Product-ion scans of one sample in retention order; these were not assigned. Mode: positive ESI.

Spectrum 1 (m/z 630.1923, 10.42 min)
95.041:23 135.882:26 186.113:28 191.772:27 204.124:100 274.037:27 285.738:25 439.951:28 522.996:30 562.209:30 612.496:86

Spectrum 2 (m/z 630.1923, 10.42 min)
225.057:3 357.252:2 371.032:7 372.131:6 373.047:12 447.212:6 498.717:2 505.437:2 509.329:2 528.394:3 531.431:3 546.394:2 548.419:3 560.514:2 562.236:7 572.453:3 574.419:3 584.644:3 585.519:5 588.835:2 593.323:3 594.426:8 595.298:13 598.434:4 602.484:4 611.525:21 612.523:100 613.570:9

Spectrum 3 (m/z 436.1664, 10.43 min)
237.115:12 238.058:5 239.009:20 249.210:1 313.110:2 334.364:1 348.395:1 380.235:3 385.088:1 386.075:4 387.118:100 390.395:1 401.454:1 408.317:1 415.810:1 417.379:8 418.485:52 419.192:26 420.458:1

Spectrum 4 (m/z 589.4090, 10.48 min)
144.935:17 176.966:100 177.833:1 251.013:6 395.332:2 413.352:1 515.300:4 521.400:1 531.405:3 533.448:2 545.454:1 553.534:2 570.434:4 571.428:15 572.428:2

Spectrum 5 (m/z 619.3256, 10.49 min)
261.072:4 277.182:5 287.069:3 325.257:4 329.147:10 343.156:100 347.137:11 357.260:3 409.211:17 415.205:5 425.239:4 427.265:4 479.290:3 483.343:7 493.350:47 495.306:57 507.122:4 533.349:6 535.340:5 547.371:4 549.391:10 551.280:69 563.260:70 573.395:5 583.451:9 600.763:10 601.445:74 602.376:4

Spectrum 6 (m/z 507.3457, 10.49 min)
249.110:3 285.162:2 305.188:2 315.121:9 317.092:2 341.061:1 369.180:2 371.151:12 373.288:1 383.188:8 407.394:1 421.252:3 423.256:2 435.298:1 437.353:3 439.240:100 447.385:2 451.265:4 461.470:1 463.422:1 465.299:2 471.390:4 479.305:2 488.578:4 489.368:38 490.223:2

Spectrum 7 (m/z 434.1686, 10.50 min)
163.060:14 237.079:100 281.049:1 385.118:2 416.269:18

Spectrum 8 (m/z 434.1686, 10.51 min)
236.995:32 305.214:1 311.117:2 385.061:100 415.503:3 417.152:23

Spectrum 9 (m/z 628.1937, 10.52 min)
207.003:4 223.050:8 281.095:3 355.152:5 371.057:27 383.313:3 445.164:11 459.480:4 484.429:2 494.651:2 504.423:5 515.350:3 516.467:2 530.488:2 554.216:5 560.408:4 565.552:3 570.512:3 572.332:6 583.597:6 591.483:6 592.706:22 593.507:8 595.540:3 600.758:3 609.531:29 610.531:100 611.503:7

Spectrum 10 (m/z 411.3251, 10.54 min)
95.085:2 97.101:2 109.101:4 121.101:2 123.116:3 125.132:3 135.117:4 137.132:2 149.132:2 163.148:2 173.096:20 175.111:20 187.112:3 189.091:2 189.127:2 191.106:100 201.127:3 205.122:2 213.127:6 215.143:11 227.143:2 231.138:4 241.158:3 267.174:4 269.189:4 309.220:2 323.236:8 393.315:69

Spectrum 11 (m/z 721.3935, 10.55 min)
359.081:2 361.212:2 491.338:2 509.273:2 513.179:8 563.328:3 565.447:2 567.346:2 569.305:6 579.413:2 581.260:17 585.276:9 597.281:16 617.423:3 619.341:84 620.255:2 633.515:2 635.455:10 637.316:13 651.353:3 653.314:100 663.490:5 665.300:22 675.668:2 685.488:10 702.761:19 703.496:69 704.366:3

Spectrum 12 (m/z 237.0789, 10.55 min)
123.117:2 136.911:13 141.062:8 149.075:5 151.162:3 153.092:5 159.201:13 175.109:5 179.119:20 180.100:3 181.118:22 195.103:52 207.103:6 219.209:100 219.974:2

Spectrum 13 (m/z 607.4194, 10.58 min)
303.271:1 385.389:1 483.391:1 491.420:2 494.403:2 523.418:2 531.450:1 537.352:2 539.458:5 547.470:1 549.422:7 551.360:5 561.403:1 563.599:1 571.567:5 575.404:1 579.417:2 588.546:3 589.482:100 590.480:5

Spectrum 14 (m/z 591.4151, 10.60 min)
145.028:6 146.032:3 177.054:100 178.058:55 179.060:11 195.065:1 251.091:1 591.415:34

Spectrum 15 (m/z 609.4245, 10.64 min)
296.253:2 389.316:2 405.300:2 417.351:2 469.384:2 473.298:2 483.361:4 485.238:4 489.379:2 493.401:2 496.405:5 507.349:2 523.454:2 525.387:3 533.406:2 535.283:2 541.386:16 549.586:4 551.292:16 553.428:9 563.540:4 565.050:3 567.598:4 573.484:11 581.542:5 590.573:8 591.468:100 592.514:8

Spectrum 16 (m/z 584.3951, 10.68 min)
243.130:2 364.362:3 379.225:5 380.205:6 393.314:4 411.252:17 430.265:2 433.210:4 435.345:3 443.404:2 444.398:4 460.303:2 461.373:5 479.278:12 481.460:3 482.453:3 497.531:2 499.251:100 500.273:3 515.363:7 516.444:20 526.293:2 528.457:4 548.423:4 549.426:4 565.518:11 566.496:40 567.417:23

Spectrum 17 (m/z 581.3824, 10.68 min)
95.085:29 109.101:33 133.101:26 135.117:45 147.117:25 203.179:31 275.127:30 287.127:23 289.142:42 291.158:34 293.138:28 305.138:24 307.153:33 341.173:30 343.190:33 355.189:28 359.185:45 361.200:37 373.200:25 377.195:76 389.195:43 411.252:23 457.257:34 497.326:33 509.326:26 513.322:33 563.371:38 581.388:100

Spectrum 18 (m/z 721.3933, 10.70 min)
361.173:3 427.479:2 513.191:6 563.379:3 567.430:2 569.399:6 581.272:17 585.307:7 597.343:9 605.426:2 619.352:46 633.531:3 635.451:9 637.357:14 647.456:2 651.631:3 653.297:79 654.142:3 661.523:4 663.508:8 665.384:16 675.560:3 676.570:3 684.583:3 685.570:12 702.633:34 703.550:100 704.591:4

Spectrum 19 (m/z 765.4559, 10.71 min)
117.033:1 145.028:9 177.054:100 178.058:5 311.091:6 589.410:3 765.456:38

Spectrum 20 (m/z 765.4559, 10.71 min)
176.962:100 177.963:3 311.063:31 349.175:4 353.070:14 409.318:4 427.178:5 571.426:8 589.475:95 590.447:7 631.550:8 639.360:5 641.500:11 649.463:4 663.516:3 689.478:4 691.461:11 697.479:10 705.597:7 707.524:10 709.462:6 719.724:4 728.850:4 729.638:12 737.712:3 746.638:26 747.600:85 748.632:6

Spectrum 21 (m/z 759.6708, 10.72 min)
529.493:1 628.528:1 635.486:2 646.533:8 660.520:2 665.604:34 673.370:1 683.643:44 689.427:1 690.449:2 691.466:5 701.614:100 702.450:2 703.415:2 713.646:1 715.583:1 723.519:4 727.508:2 731.474:1 740.767:4 741.571:26 742.508:3

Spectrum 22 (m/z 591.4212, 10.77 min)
145.028:6 146.031:3 177.054:100 178.058:57 179.060:13 195.065:2 196.068:2 591.414:17

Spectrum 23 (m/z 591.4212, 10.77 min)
144.937:17 146.057:7 147.058:2 176.996:100 178.005:52 179.100:9 251.050:15 252.039:10 253.073:2 381.244:1 395.357:2 396.421:3 411.353:11 429.409:2 516.366:5 517.356:2 523.399:2 533.464:1 534.420:1 535.344:1 555.535:1 572.539:8 573.462:18 574.428:3

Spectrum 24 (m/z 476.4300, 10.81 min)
273.096:3 305.274:5 334.351:2 351.217:3 374.325:3 393.381:3 394.988:5 405.378:3 408.441:3 413.454:5 416.404:4 417.374:2 419.263:4 420.320:10 421.310:7 430.159:3 431.330:6 432.348:3 433.337:3 440.513:17 441.460:11 444.442:5 445.472:2 448.504:4 449.464:3 458.419:100 459.329:62 461.297:3

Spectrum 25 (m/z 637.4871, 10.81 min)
109.101:1 118.086:2 155.118:2 171.149:3 185.165:16 213.159:9 217.154:12 277.141:1 293.136:2 308.258:4 326.268:4 393.347:68 421.342:100 425.339:1 438.371:1 439.352:6 492.414:2 538.421:1 581.240:2 637.487:3

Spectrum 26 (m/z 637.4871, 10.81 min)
213.147:2 217.079:9 330.217:7 421.343:8 439.315:1 510.438:2 520.423:14 524.519:1 538.386:100 539.017:3 569.447:3 579.365:1 581.284:2 601.467:1 609.451:4 619.411:13

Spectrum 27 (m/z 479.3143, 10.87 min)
309.192:2 325.182:6 327.241:2 339.153:2 341.226:24 343.193:3 353.286:2 357.178:6 359.310:1 367.228:2 369.230:3 371.180:10 377.232:5 395.233:26 405.208:3 409.320:2 411.254:4 419.292:3 421.353:2 423.298:7 433.342:4 435.324:3 437.308:4 443.365:9 451.365:6 460.701:10 461.327:100 462.416:3

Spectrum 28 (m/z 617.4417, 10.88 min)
144.969:13 176.988:100 251.045:35 349.330:2 375.272:3 413.295:2 421.278:4 423.354:9 425.273:3 441.382:4 461.333:2 481.321:5 493.281:5 531.287:6 533.416:2 543.345:3 547.466:3 549.332:23 557.375:2 559.455:3 561.471:3 571.521:2 581.513:7 589.585:2 598.871:11 599.493:67 600.435:5 608.285:2

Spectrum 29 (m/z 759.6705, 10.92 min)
529.580:1 635.408:2 646.612:4 657.522:1 660.672:1 665.645:31 683.665:44 684.476:2 690.474:2 691.453:6 701.656:100 702.401:3 703.433:3 705.573:1 713.653:1 715.569:2 723.492:5 727.576:3 731.593:2 740.925:5 741.629:34 742.574:3

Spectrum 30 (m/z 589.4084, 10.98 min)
144.933:15 176.980:100 251.026:10 385.187:2 395.333:2 411.328:1 413.377:1 475.224:2 501.370:1 515.455:4 521.402:2 531.269:2 533.393:4 545.406:2 553.533:2 570.516:10 571.472:21 572.480:2

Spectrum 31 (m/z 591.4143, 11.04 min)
145.000:2 177.001:10 178.005:5 179.005:1 251.128:1 252.046:1 381.296:2 411.420:2 465.342:1 523.387:1 531.917:2 533.344:100 534.054:3 535.378:2 545.592:1 546.501:3 555.521:3 572.537:8 573.468:23 574.523:5

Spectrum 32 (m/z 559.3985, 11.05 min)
118.993:4 146.968:100 221.054:9 321.308:2 339.265:1 355.287:2 395.371:6 475.241:1 491.361:7 503.352:5 513.483:1 523.447:3 531.429:2 540.450:7 541.449:29 542.391:2

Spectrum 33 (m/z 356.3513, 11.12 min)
124.116:1 227.215:1 235.130:2 240.291:1 267.330:2 271.130:2 272.133:2 274.850:1 276.145:1 285.241:1 287.228:1 288.053:1 299.185:2 300.201:4 301.221:3 310.311:1 313.279:1 314.385:4 321.346:1 324.388:7 328.197:3 329.265:1 337.365:2 338.309:26 339.324:11 341.175:1 348.232:1 356.356:100

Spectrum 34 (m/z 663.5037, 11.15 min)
213.071:2 217.075:5 218.089:2 330.184:4 331.274:3 353.267:2 385.394:2 420.474:1 447.343:4 448.380:7 466.359:1 537.501:2 546.467:7 547.465:16 550.432:1 551.447:4 563.849:4 564.600:27 565.436:100 566.148:2 607.434:2 608.385:7 628.428:2 635.939:1 636.567:4 645.553:5 646.543:15 647.467:1

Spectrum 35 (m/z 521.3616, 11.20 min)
263.159:2 285.225:1 317.129:1 329.135:12 331.251:2 341.180:4 383.231:2 385.218:15 387.301:1 397.221:13 409.279:1 435.325:1 451.264:4 452.661:6 453.276:100 461.413:1 465.323:4 475.359:1 485.317:2 503.317:20

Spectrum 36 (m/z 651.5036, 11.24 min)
199.138:1 213.092:2 227.090:3 231.123:17 344.252:13 393.395:1 421.347:11 439.298:3 520.431:11 524.574:2 534.476:12 538.411:67 539.011:2 550.956:1 552.416:100 583.436:3 615.459:1 623.527:6 632.659:1 633.467:15

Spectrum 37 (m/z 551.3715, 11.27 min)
109.101:7 133.086:7 135.117:17 275.127:16 277.143:21 289.143:10 293.138:100 329.174:8 339.194:16 341.174:16 343.190:18 347.184:23 357.205:25 359.184:36 393.242:10 395.256:16 397.236:22 409.235:17 411.253:7 415.246:37 427.247:32 447.289:10 465.298:28 483.309:71 495.308:14 515.348:7 533.360:30 551.367:100

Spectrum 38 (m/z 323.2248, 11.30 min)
110.954:5 125.131:4 127.075:4 137.147:6 153.023:3 183.024:3 187.198:3 197.212:3 203.137:3 221.056:6 225.218:4 227.116:6 235.096:4 237.114:5 239.044:4 249.275:3 251.070:3 263.179:4 265.239:3 267.195:5 277.248:11 279.196:3 281.199:8 287.255:14 295.247:5 305.225:100 306.226:3 313.704:3

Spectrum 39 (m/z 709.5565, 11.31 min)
431.329:3 565.436:15 569.467:3 583.348:4 585.389:4 589.542:5 607.514:4 625.459:3 633.515:5 635.421:3 639.265:4 640.386:3 641.345:10 649.500:4 651.402:56 653.298:7 655.527:3 663.642:8 664.562:11 665.519:6 672.535:6 673.528:14 677.491:6 681.540:4 690.670:37 691.556:100 692.479:7 709.554:51

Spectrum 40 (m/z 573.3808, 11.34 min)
177.065:6 317.245:2 353.164:2 368.383:2 369.142:16 371.032:4 443.431:3 461.286:3 480.462:3 485.351:2 489.406:3 503.335:3 504.311:15 505.323:11 513.476:4 515.429:6 517.330:3 524.152:6 527.224:6 529.460:2 536.661:5 537.451:13 538.499:3 541.591:3 545.440:5 554.463:55 555.441:100 556.476:8

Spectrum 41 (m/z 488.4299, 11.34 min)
400.913:2 411.299:1 420.371:2 428.458:1 433.297:100 452.388:2 453.504:2 469.439:5 470.441:17 471.389:8

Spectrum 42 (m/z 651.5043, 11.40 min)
185.137:1 213.157:2 227.123:1 231.154:16 344.250:11 393.431:1 421.330:10 439.305:2 510.509:1 520.394:14 524.505:1 527.389:1 534.417:8 538.435:100 551.565:3 552.493:50 583.331:4 593.592:1 605.561:1 615.546:2 623.593:5 633.490:15

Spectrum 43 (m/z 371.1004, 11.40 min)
95.086:1 149.044:6 185.865:1 223.063:1 247.097:2 259.097:1 266.999:100 268.977:3 281.051:11 285.009:78 299.061:4 315.159:5 325.328:9 326.329:1 339.038:4 353.141:1 353.276:1 355.069:93

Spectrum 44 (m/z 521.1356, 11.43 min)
121.100:5 135.118:4 147.065:9 149.045:11 171.138:15 172.140:6 183.079:4 207.064:8 227.200:9 228.205:10 261.114:4 263.127:31 265.233:4 281.051:20 282.051:10 283.048:20 299.062:8 301.061:7 317.172:6 329.174:100 331.190:5 340.003:4 341.210:10 385.235:11 397.236:19 417.034:10 445.450:4 453.300:25

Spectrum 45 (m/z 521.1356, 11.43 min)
171.102:2 220.963:1 227.173:2 228.219:2 263.145:3 280.973:19 281.954:12 282.975:28 285.188:1 299.103:2 300.987:4 317.200:3 329.082:6 331.212:2 341.263:3 385.251:10 397.201:8 409.334:1 416.877:4 435.308:2 451.331:1 453.258:79 465.369:3 485.325:1 489.424:2 502.439:5 503.384:24 504.999:100

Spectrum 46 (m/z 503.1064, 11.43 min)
94.065:3 147.065:53 149.045:69 167.055:4 207.031:1 221.084:27 225.043:1 239.094:5 281.051:100 299.061:39 324.985:2 326.965:41 341.017:24 344.976:24 359.028:9 399.005:2 415.036:37

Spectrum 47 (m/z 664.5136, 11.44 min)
330.349:4 346.247:4 353.341:6 357.303:4 362.257:6 385.411:5 409.335:4 410.338:8 424.398:4 448.420:5 551.409:19 552.392:12 564.555:6 565.524:24 578.574:5 579.557:8 596.347:7 606.649:6 607.501:9 608.455:77 609.176:6 620.501:5 628.420:14 629.486:7 632.611:5 645.852:25 646.603:100 647.470:11

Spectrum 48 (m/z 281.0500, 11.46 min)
109.127:1 121.083:2 125.117:1 144.115:2 148.080:2 149.143:2 156.094:5 161.194:3 171.120:2 189.217:2 193.238:4 195.138:3 196.146:2 198.932:2 209.126:2 213.149:2 224.201:3 225.116:30 235.247:4 237.254:1 239.295:2 245.240:35 252.222:3 253.314:2 263.200:100 264.209:17 265.064:3 267.050:2

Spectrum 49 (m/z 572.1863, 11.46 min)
124.057:28 175.097:26 193.048:27 237.078:32 239.077:48 257.281:28 275.181:27 300.286:37 321.203:29 332.956:37 384.897:28 393.076:34 414.155:32 506.731:35 554.444:100

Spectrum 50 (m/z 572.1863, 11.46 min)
265.285:1 281.182:1 332.258:1 372.242:2 373.131:14 374.098:5 375.164:16 411.350:1 429.480:2 447.778:2 473.373:2 488.434:1 504.405:1 507.215:4 512.478:1 516.415:1 521.154:4 522.411:10 523.182:100 524.289:1 526.630:2 528.755:1 535.543:1 536.577:5 544.601:2 553.527:23 554.534:47 555.770:3

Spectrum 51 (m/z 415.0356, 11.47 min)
95.085:2 109.101:2 119.086:1 121.100:1 123.117:1 135.117:2 149.132:2 159.116:2 216.066:5 275.127:27 289.144:2 290.139:3 291.159:6 293.136:1 326.965:100 331.189:1 341.174:2 344.976:65 345.203:1 355.251:6 359.185:4 382.284:1 396.255:1 396.334:15 397.231:3 397.342:4 399.005:5 415.036:78

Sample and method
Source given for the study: soil microbial community
Acquired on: LTQ Orbitrap Velos Pro
Preparation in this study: Soil extracted with MPLEx (chloroform/methanol/water); lipid layer analysed by reversed-phase LC-MS/MS (CSH C18, 34 min gradient) on an LTQ Orbitrap Velos Pro, positive mode, HCD and CID.
Run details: material: arid grassland soil; treatment: rewetting with water to 19% gravimetric water; method: LC-MS/MS positive mode, reversed-phase lipidomics; time: 10 min after wet-up
Study: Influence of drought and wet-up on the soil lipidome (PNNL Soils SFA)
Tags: soil lipidomics, drought, wet-up
MassIVE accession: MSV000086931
